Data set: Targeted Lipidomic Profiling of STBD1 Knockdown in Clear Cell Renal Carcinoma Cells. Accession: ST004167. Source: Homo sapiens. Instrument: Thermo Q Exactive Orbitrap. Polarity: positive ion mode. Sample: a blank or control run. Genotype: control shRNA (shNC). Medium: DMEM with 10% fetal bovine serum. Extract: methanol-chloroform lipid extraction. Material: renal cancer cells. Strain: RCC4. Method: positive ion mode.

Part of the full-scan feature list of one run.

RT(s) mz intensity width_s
487 753.6128 1.7e5 12
487 384.3469 1.3e5 14
487 690.5438 1.2e5 14
487 256.2632 7.2e4 38
489 718.5381 3.7e5 11
489 780.5539 2.3e5 11
489 615.5359 1.4e5 6
490 651.5347 2.3e5 9
490 290.2687 1.5e5 20
490 340.2925 1.5e5 12
490 282.2789 1.3e5 17
490 858.6013 1.1e5 15
490 253.2159 8.1e4 33
490 230.2476 7.9e4 20
490 365.3050 7.5e4 16
492 739.7194 3.4e5 6
492 383.3303 3.0e5 12
492 796.5075 2.7e5 13
492 716.5626 2.6e5 8
492 790.5742 2.4e5 6
492 540.5350 1.8e5 15
492 907.5285 1.4e5 12
493 341.3047 2.6e5 8
493 791.5770 2.4e5 6
493 792.5498 1.1e5 8
493 570.4575 9.7e4 11
493 702.5411 9.3e4 6
495 913.5815 2.8e5 5
495 931.5280 2.8e5 6
495 930.6067 2.5e5 8
495 820.5849 1.7e5 12
496 729.5905 3.4e5 9
496 609.3260 2.0e5 9
496 896.6037 1.4e5 8
496 789.8033 7.7e4 35
498 1492.1768 8.8e4 6
498 491.4434 8.6e4 6
498 267.1951 7.3e4 19
498 437.1935 6.9e4 30
498 540.4472 4.4e4 32
498 664.4577 4.3e4 27
498 265.1794 4.1e4 30
499 606.5433 3.0e5 6
499 510.4883 2.1e5 6
499 503.1077 1.3e5 6
499 790.6076 8.8e4 16
499 658.5103 4.6e4 16
499 385.3482 3.1e4 27
501 519.1391 3.6e5 6
501 739.6005 2.8e5 14
501 812.4941 2.6e5 10
501 890.5110 1.2e5 11
501 281.0507 9.8e4 6
501 757.5835 8.3e4 6
501 614.4841 7.8e4 8
501 536.7930 6.6e4 6
501 338.0923 6.2e4 5
501 816.5059 6.0e4 16
501 958.4992 4.7e4 10
501 299.2215 3.8e4 30
501 213.1119 3.8e4 32
501 267.2315 2.5e4 27
503 839.5136 1.4e5 13
503 784.5119 1.1e5 13
503 755.0377 1.1e5 11
503 551.5036 7.3e4 11
503 1486.0831 6.2e4 10
503 299.2579 5.2e4 30
503 678.5431 3.9e4 10
503 630.5542 3.7e4 8
503 880.4807 3.5e4 18
503 1026.4854 3.4e4 10
503 270.2424 3.1e4 29
503 217.1949 2.9e4 27
503 263.2365 2.6e4 8
504 872.5394 1.1e5 8
504 820.5258 1.0e5 8
504 731.5525 8.0e4 8
504 884.6161 5.1e4 8
504 711.5186 3.9e4 7
504 262.1800 3.2e4 26
506 673.5435 3.0e5 6
506 708.5116 1.8e5 6
506 766.4763 1.7e5 8
506 629.3730 1.0e5 6
506 814.5731 9.9e4 10
506 452.3946 5.6e4 32
506 425.1974 4.4e4 27
506 285.2058 3.8e4 32
506 318.3000 2.7e4 22
508 792.5897 3.1e5 13
508 771.5140 2.6e5 14
508 898.5544 1.0e5 11
508 768.0454 6.3e4 8
508 793.4966 5.5e4 11
508 252.2035 4.8e4 32
508 276.1957 2.7e4 13
508 264.1956 2.4e4 21
509 536.5041 3.9e5 6
509 846.5410 6.8e4 11
509 271.2264 6.4e4 32
509 355.2838 6.1e4 30
509 502.3167 4.7e4 27
509 243.1224 3.7e4 30
509 252.2318 2.6e4 19
509 355.2474 2.0e4 14
511 886.6226 3.7e5 6
511 864.6407 3.1e5 8
511 1480.1192 2.9e5 8
511 838.5583 2.5e5 11
511 812.5494 1.9e5 16
511 744.6102 1.4e5 6
511 641.6562 1.4e5 6
511 742.5733 1.2e5 18
511 762.5824 6.4e4 19
511 283.1750 6.3e4 32
511 311.2213 5.8e4 32
511 264.2683 5.6e4 5
511 223.1689 5.6e4 30
511 269.2472 5.0e4 19
511 860.5427 4.9e4 11
511 474.2850 4.6e4 32
511 284.2946 4.3e4 24
511 395.9067 4.2e4 16
511 309.2057 4.2e4 11
511 527.4352 3.8e4 21
511 249.1846 3.7e4 19
511 233.1895 3.0e4 21
511 269.1744 2.1e4 14
512 1427.1389 2.8e5 6
512 856.5830 2.7e5 11
512 492.5503 1.1e5 6
512 556.5302 9.1e4 13
512 785.5300 7.6e4 8
512 816.6230 7.2e4 14
512 237.1845 6.0e4 27
512 239.1486 5.0e4 21
512 684.2031 4.4e4 30
512 330.3364 3.6e4 22
514 795.5600 2.5e5 10
514 743.5452 1.9e5 11
514 838.5119 1.4e5 14
514 413.2662 6.4e4 32
514 235.2053 5.1e4 32
514 790.8064 4.6e4 30
515 790.5751 3.6e5 10
515 813.5541 8.5e4 14
515 300.1443 6.1e4 34
515 842.5201 3.4e4 21
517 690.5072 3.4e5 11
517 796.5272 3.0e5 21
517 789.5475 2.2e5 19
517 810.5280 1.1e5 19
517 591.5351 8.7e4 14
517 226.9512 7.5e4 19
517 916.5277 6.9e4 19
517 781.0534 5.0e4 10
517 600.4684 3.9e4 13
517 906.4996 3.0e4 11
517 415.1966 2.6e4 7
517 430.9136 1.9e4 11
519 724.5279 3.3e5 11
519 584.5423 9.4e4 8
519 746.5091 7.5e4 8
519 712.4891 6.7e4 10
519 832.5081 5.7e4 19
519 516.3322 5.6e4 23
519 734.4715 4.5e4 11
519 263.2365 3.4e4 11
519 432.2383 3.1e4 14
519 698.5128 3.1e4 8
519 227.2001 3.1e4 13
519 276.1956 2.8e4 11
519 206.1174 2.5e4 21
519 549.4880 2.5e4 10
519 254.2474 2.3e4 10
519 358.3677 1.9e4 11
520 911.5621 2.9e5 8
520 906.6071 2.8e5 8
520 889.5801 2.5e5 6
520 933.5461 2.1e5 6
520 524.5407 1.1e5 8
520 762.4996 7.0e4 6
520 404.5884 7.0e4 8
520 283.1901 4.4e4 32
520 227.1273 4.1e4 15
520 237.2210 3.9e4 18
520 313.2370 3.8e4 29
520 216.9225 3.6e4 13
520 220.9342 3.3e4 29
520 215.1275 3.1e4 27
520 228.1047 3.1e4 30
520 272.9693 3.0e4 13
522 816.5877 9.1e4 11
522 518.5668 8.2e4 6
522 749.5741 7.2e4 6
522 842.6305 6.8e4 8
522 794.0626 6.1e4 8
522 709.2679 5.1e4 6
522 395.4049 5.1e4 27
